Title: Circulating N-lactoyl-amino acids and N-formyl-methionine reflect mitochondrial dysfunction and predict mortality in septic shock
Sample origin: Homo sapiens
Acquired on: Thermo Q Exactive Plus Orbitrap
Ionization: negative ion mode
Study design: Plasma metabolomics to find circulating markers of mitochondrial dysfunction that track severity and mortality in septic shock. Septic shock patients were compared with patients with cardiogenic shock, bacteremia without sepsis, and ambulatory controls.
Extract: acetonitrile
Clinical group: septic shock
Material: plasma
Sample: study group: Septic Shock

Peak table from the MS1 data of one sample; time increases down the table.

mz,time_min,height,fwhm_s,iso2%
106.059,5.22,1.2e5,23,-
319.067,5.24,6.4e5,5,-
217.048,5.24,5.2e5,8,-
275.054,5.24,2.5e5,5,-
126.020,5.24,2.0e5,9,-
369.121,5.24,1.8e5,8,-
217.108,5.24,1.4e5,6,-
283.264,5.24,1.2e5,15,-
125.036,5.24,9.7e4,6,-
256.094,5.26,6.8e5,5,-
158.082,5.26,6.6e5,5,-
411.127,5.26,5.4e5,5,-
145.014,5.26,4.7e5,6,-
183.029,5.26,4.7e5,8,-
415.124,5.26,4.3e5,5,-
230.103,5.26,2.7e5,6,-
372.042,5.26,2.6e5,7,-
160.089,5.26,2.2e5,5,-
182.038,5.26,2.1e5,6,-
182.024,5.26,1.8e5,5,-
249.046,5.26,1.6e5,5,-
140.029,5.26,1.4e5,6,-
125.900,5.26,1.3e5,9,-
87.020,5.26,1.2e5,9,-
195.051,5.26,1.1e5,8,-
99.020,5.26,1.1e5,18,-
116.025,5.26,5.5e4,8,-
124.015,5.28,1.0e6,6,-
245.043,5.28,9.5e5,5,-
266.946,5.28,7.6e5,5,-
200.986,5.28,5.4e5,5,-
187.098,5.28,4.5e5,5,-
225.088,5.28,3.1e5,6,-
334.845,5.28,2.6e5,4,-
83.764,5.28,2.3e5,5,-
350.061,5.28,2.0e5,5,-
114.936,5.28,1.5e5,12,-
112.999,5.28,1.5e5,7,-
335.251,5.28,1.4e5,5,-
174.041,5.28,1.3e5,6,-
345.069,5.28,1.3e5,5,-
97.005,5.28,1.2e5,6,-
331.053,5.28,1.2e5,5,-
98.949,5.28,1.0e5,12,-
140.010,5.28,8.9e4,5,-
267.946,5.28,5.7e4,5,-
278.981,5.30,4.7e5,7,-
386.060,5.30,3.2e5,5,-
166.997,5.30,2.5e5,5,-
181.000,5.30,2.0e5,5,-
285.002,5.30,1.5e5,5,-
322.083,5.32,1.0e6,5,-
547.041,5.32,7.8e5,6,-
333.069,5.32,5.0e5,4,-
211.028,5.32,5.0e5,9,-
293.114,5.32,4.8e5,5,-
209.067,5.32,4.5e5,6,-
328.103,5.32,3.3e5,5,-
171.041,5.32,3.0e5,5,-
117.929,5.32,2.3e5,14,-
346.079,5.32,1.7e5,6,-
312.058,5.32,1.6e5,5,-
134.895,5.32,1.6e5,5,-
359.048,5.32,1.6e5,5,-
294.066,5.32,1.4e5,5,-
92.026,5.32,8.1e4,13,-
236.971,5.32,7.4e4,6,-
115.015,5.32,4.9e4,10,-
160.062,5.34,7.4e5,4,-
251.077,5.34,4.8e5,7,-
359.099,5.34,4.7e5,4,-
189.003,5.34,4.5e5,8,-
147.030,5.34,4.5e5,13,-
124.007,5.34,4.1e5,5,-
135.026,5.34,2.8e5,5,-
264.055,5.34,2.0e5,6,-
215.092,5.34,1.7e5,7,-
234.976,5.34,1.4e5,13,-
193.035,5.34,1.4e5,23,-
135.012,5.34,8.3e4,5,-
281.248,5.34,5.4e4,8,-
101.061,5.36,9.5e5,18,-
366.109,5.36,8.2e5,6,-
159.077,5.36,6.1e5,5,-
372.130,5.36,5.9e5,5,-
72.993,5.36,5.5e5,7,-
379.145,5.36,4.8e5,5,-
321.113,5.36,4.8e5,6,-
359.120,5.36,3.4e5,5,-
365.139,5.36,2.7e5,5,-
157.062,5.36,2.6e5,5,-
264.998,5.36,2.2e5,8,-
127.001,5.36,1.1e5,5,-
178.072,5.36,6.7e4,7,-
293.176,5.36,5.8e4,8,-
242.985,5.36,4.8e4,8,-
394.135,5.38,8.0e5,5,-
185.081,5.38,1.5e5,4,-
278.929,5.38,6.0e4,6,-
264.072,5.40,3.3e5,7,-
146.082,5.40,2.4e5,6,-
84.009,5.40,2.4e5,5,-
94.981,5.40,2.3e5,14,-
141.067,5.40,2.1e5,6,-
236.861,5.40,1.8e5,5,-
183.060,5.40,7.2e4,7,-
191.056,5.42,9.6e5,6,-
269.088,5.42,3.2e5,4,-
118.051,5.42,2.1e5,7,-
272.098,5.42,1.9e5,4,-
590.812,5.42,7.2e4,6,-
187.001,5.44,5.6e5,8,-
343.074,5.44,5.1e5,5,-
277.033,5.44,4.0e5,7,-
238.093,5.44,3.8e5,7,-
200.033,5.44,3.2e5,6,-
190.011,5.44,2.8e5,13,-
168.991,5.44,2.5e5,5,-
435.031,5.44,2.5e5,7,-
259.130,5.44,2.3e5,5,-
233.007,5.44,2.2e5,6,-
217.012,5.44,2.0e5,6,-
441.051,5.44,1.3e5,6,-
215.015,5.44,6.9e4,6,-
212.033,5.44,6.3e4,6,-
490.857,5.46,7.8e5,14,34
336.971,5.46,6.7e5,12,21
91.050,5.46,5.1e5,5,-
157.012,5.46,5.0e5,12,-
296.901,5.46,4.9e5,15,-
434.948,5.46,4.5e5,8,-
394.878,5.46,3.9e5,13,-
532.924,5.46,1.8e5,7,-
534.883,5.46,1.5e5,8,-
240.952,5.46,1.5e5,15,-
293.919,5.46,1.3e5,16,-
436.946,5.46,1.2e5,7,-
214.049,5.46,1.1e5,12,-
171.006,5.46,1.1e5,12,-
258.945,5.46,8.3e4,10,-
742.778,5.46,8.2e4,12,-
356.923,5.46,6.8e4,12,-
840.755,5.46,6.1e4,8,-
686.811,5.48,1.0e6,8,46
335.930,5.48,9.6e5,10,-
452.902,5.48,8.1e5,10,30
588.834,5.48,7.8e5,12,42
550.878,5.48,5.9e5,10,41
744.853,5.48,5.9e5,6,50
784.788,5.48,5.5e5,7,44
356.940,5.48,5.4e5,10,-
97.977,5.48,5.2e5,12,-
238.994,5.48,5.0e5,13,-
354.924,5.48,4.8e5,10,-
604.865,5.48,3.9e5,10,-
454.919,5.48,3.9e5,10,-
256.947,5.48,3.8e5,15,-
648.854,5.48,3.8e5,9,-
433.906,5.48,3.7e5,10,-
338.929,5.48,3.2e5,12,-
552.896,5.48,3.1e5,6,-
160.968,5.48,2.5e5,16,-
237.952,5.48,2.3e5,12,-
606.864,5.48,2.2e5,5,-
882.765,5.48,2.2e5,7,-
337.928,5.48,2.2e5,10,-
436.906,5.48,2.0e5,10,-
842.830,5.48,1.9e5,6,-
290.088,5.48,1.4e5,5,-
690.808,5.48,1.3e5,6,-
510.885,5.48,1.2e5,7,-
644.800,5.48,1.1e5,13,-
314.931,5.48,1.1e5,9,-
412.908,5.48,1.1e5,10,-
340.927,5.48,1.1e5,10,-
391.896,5.48,9.6e4,5,-
258.964,5.48,9.2e4,12,-
296.918,5.48,9.1e4,12,-
187.109,5.50,3.8e5,6,-
132.946,5.50,3.5e5,13,-
158.982,5.50,2.3e5,10,-
285.086,5.50,2.1e5,5,-
650.852,5.50,2.1e5,10,-
143.970,5.50,2.1e5,13,-
158.983,5.50,1.6e5,9,-
235.016,5.50,1.5e5,5,-
531.883,5.50,1.5e5,8,-
884.762,5.50,1.4e5,8,-
134.944,5.50,1.2e5,10,-
124.040,5.50,8.5e4,27,-
629.860,5.50,7.7e4,7,-
435.904,5.50,7.6e4,10,-
199.038,5.50,6.6e4,14,-
652.851,5.50,5.4e4,6,-
228.028,5.52,7.7e5,6,-
577.925,5.52,7.4e5,6,-
440.948,5.52,5.3e5,6,-
678.912,5.52,4.3e5,6,-
437.938,5.52,4.2e5,5,-
675.902,5.52,4.2e5,6,-
718.848,5.52,2.3e5,5,-
260.065,5.52,1.5e5,5,-
257.055,5.52,1.3e5,5,-
369.008,5.52,1.1e5,5,-
540.923,5.52,9.5e4,5,-
537.913,5.52,7.6e4,5,-
580.936,5.54,9.9e5,6,-
417.018,5.54,9.8e5,5,-
271.114,5.54,9.2e5,10,-
173.053,5.54,9.0e5,7,-
342.971,5.54,8.7e5,5,-
511.985,5.54,8.0e5,5,-
316.031,5.54,7.3e5,5,-
172.012,5.54,6.6e5,5,-
319.041,5.54,6.4e5,5,-
268.104,5.54,6.3e5,10,-
339.961,5.54,6.0e5,6,-
514.995,5.54,5.8e5,5,-
170.043,5.54,5.2e5,6,-
157.001,5.54,5.2e5,13,-
410.998,5.54,5.1e5,5,-
582.934,5.54,4.6e5,6,-
169.002,5.54,4.6e5,5,-
609.962,5.54,4.4e5,5,-
191.007,5.54,4.1e5,5,-
147.017,5.54,3.9e5,5,-
93.055,5.54,3.4e5,5,-
175.012,5.54,3.1e5,6,-
274.124,5.54,3.0e5,8,-
416.006,5.54,2.9e5,5,-
170.033,5.54,2.9e5,6,-
92.048,5.54,2.9e5,7,-
326.939,5.54,2.8e5,5,-
538.925,5.54,2.8e5,6,-
187.997,5.54,2.8e5,7,-
535.915,5.54,2.8e5,5,-
612.972,5.54,2.8e5,5,-
313.021,5.54,2.7e5,5,-
579.924,5.54,2.6e5,6,-
244.994,5.54,2.6e5,6,-
508.974,5.54,2.5e5,5,-
172.002,5.54,2.4e5,7,-
484.938,5.54,2.4e5,5,-
219.038,5.54,2.2e5,6,-
285.993,5.54,2.2e5,5,-
144.007,5.54,2.2e5,5,-
424.917,5.54,2.1e5,5,-
89.038,5.54,2.0e5,6,-
219.051,5.54,1.9e5,6,-
323.930,5.54,1.8e5,6,-
620.870,5.54,1.7e5,5,-
241.984,5.54,1.7e5,6,-
680.912,5.54,1.6e5,6,-
341.959,5.54,1.5e5,5,-
344.969,5.54,1.5e5,6,-
522.893,5.54,1.5e5,5,-
582.914,5.54,1.5e5,5,-
439.936,5.54,1.5e5,5,-
288.984,5.54,1.3e5,5,-
421.907,5.54,1.3e5,6,-
386.961,5.54,1.0e5,6,-
122.960,5.54,8.2e4,12,-
168.078,5.56,9.2e5,10,-
263.095,5.56,4.6e5,5,-
521.970,5.56,3.1e5,5,-
295.906,5.56,1.4e5,15,-
230.019,5.56,1.2e5,5,-
222.048,5.56,1.0e5,5,-
265.043,5.56,9.9e4,8,-
579.904,5.56,9.1e4,5,-
97.965,5.56,8.7e4,17,-
213.039,5.56,8.3e4,5,-
110.036,5.56,7.8e4,19,-
144.045,5.56,7.7e4,7,-
157.057,5.58,9.4e5,3,-
326.016,5.58,9.3e5,6,-
423.993,5.58,7.9e5,6,-
168.018,5.58,5.2e5,6,-
265.995,5.58,4.1e5,5,-
266.055,5.58,3.4e5,7,-
310.126,5.58,3.1e5,5,-
363.972,5.58,3.1e5,5,-
157.009,5.58,1.5e5,14,-
244.113,5.58,1.3e5,14,-
393.883,5.58,1.2e5,13,-
146.025,5.58,8.9e4,10,-
270.130,5.58,7.0e4,5,-
311.098,5.59,4.8e5,5,-
115.051,5.59,2.3e5,5,-
205.083,5.59,1.6e5,5,-
248.000,5.59,1.5e5,7,-
265.075,5.59,1.4e5,13,-
214.023,5.59,1.2e5,5,-
145.062,5.59,1.1e5,7,-
141.955,5.59,6.5e4,8,-
201.124,5.61,6.8e5,5,-
150.023,5.61,2.6e5,9,-
196.926,5.61,2.1e5,10,-
350.869,5.61,2.0e5,9,-
296.882,5.61,1.4e5,6,-
448.846,5.61,1.3e5,18,-
211.075,5.61,1.2e5,7,-
394.859,5.61,1.1e5,12,-
116.046,5.61,9.7e4,5,-
492.836,5.61,7.1e4,17,-
120.038,5.61,5.8e4,8,-
147.947,5.61,5.5e4,8,-
105.019,5.63,5.5e5,3,-
252.892,5.63,4.9e5,8,-
129.019,5.63,4.1e5,9,-
286.060,5.63,3.4e5,5,-
91.030,5.63,2.1e5,20,-
287.076,5.63,1.5e5,6,-
411.982,5.63,1.2e5,3,-
254.891,5.63,1.1e5,6,-
214.960,5.63,1.1e5,3,-
72.970,5.63,9.7e4,7,-
336.836,5.63,5.6e4,6,-
192.957,5.63,5.2e4,7,-
130.931,5.63,4.6e4,6,-
94.005,5.63,4.3e4,6,-
156.007,5.65,9.4e5,6,-
174.017,5.65,6.0e5,6,-
203.104,5.65,5.7e5,6,-
327.152,5.65,4.9e5,5,-
116.960,5.65,4.6e5,8,-
159.066,5.65,4.0e5,5,-
197.033,5.65,3.0e5,5,-
253.984,5.65,3.0e5,5,-
212.160,5.65,2.7e5,6,-
160.949,5.65,2.7e5,6,-
296.978,5.65,2.0e5,5,-
394.955,5.65,1.8e5,5,-
95.986,5.65,1.4e5,8,-
303.131,5.65,1.4e5,5,-
314.005,5.65,1.4e5,5,-
416.074,5.65,1.3e5,5,-
351.961,5.65,1.3e5,5,-
244.059,5.65,1.2e5,6,-
283.264,5.65,8.0e4,9,-
306.139,5.65,6.3e4,5,-
227.104,5.65,5.6e4,5,-
117.019,5.67,1.0e6,5,-
218.007,5.67,8.2e5,6,-
120.055,5.67,4.2e5,6,-
119.048,5.67,2.5e5,5,-
300.129,5.67,8.4e4,5,-
293.176,5.67,7.2e4,6,-
132.030,5.67,7.1e4,6,-
99.008,5.69,3.4e5,7,-
145.051,5.69,3.2e5,4,-
112.040,5.69,2.1e5,5,-
99.045,5.69,1.8e5,4,-
114.936,5.69,9.4e4,7,-
102.064,5.69,5.1e4,7,-
196.983,5.71,9.2e5,5,-
132.067,5.71,7.9e5,3,-
257.063,5.71,3.0e5,6,-
231.036,5.71,3.0e5,5,-
221.066,5.71,2.4e5,22,-
141.037,5.73,9.4e5,3,-
364.060,5.73,8.9e5,6,-
524.995,5.73,4.2e5,11,-
582.981,5.73,3.1e5,7,-
170.043,5.75,1.0e6,7,-
82.003,5.75,1.0e6,5,-
282.057,5.75,8.9e5,5,-
650.053,5.75,7.8e5,5,-
590.968,5.75,6.3e5,6,-
442.992,5.75,6.0e5,9,-
508.964,5.75,4.9e5,7,-
672.970,5.75,4.8e5,10,-
730.049,5.75,3.9e5,5,-
664.984,5.75,3.9e5,7,-
360.027,5.75,3.5e5,9,-
97.027,5.75,3.2e5,9,-
337.060,5.75,3.0e5,9,-
255.056,5.75,2.4e5,7,-
198.027,5.75,2.4e5,6,-
895.018,5.75,2.2e5,7,-
209.004,5.77,7.8e5,34,-
648.046,5.77,6.9e5,5,-
891.024,5.77,5.1e5,9,-
732.056,5.77,4.8e5,5,-
155.033,5.77,4.0e5,36,-
171.028,5.77,3.3e5,21,-
569.008,5.77,3.1e5,5,-
334.049,5.77,2.9e5,8,-
419.063,5.77,2.8e5,10,-
252.046,5.77,2.3e5,7,-
278.024,5.77,2.1e5,8,-
955.987,5.77,1.5e5,9,-
672.008,5.77,1.2e5,5,-
387.001,5.79,9.9e5,33,-
452.014,5.79,8.8e5,22,-
127.997,5.79,7.6e5,13,-
70.340,5.79,7.5e5,9,-
305.047,5.79,6.5e5,33,-
727.020,5.79,5.7e5,7,-
809.022,5.79,5.0e5,16,-
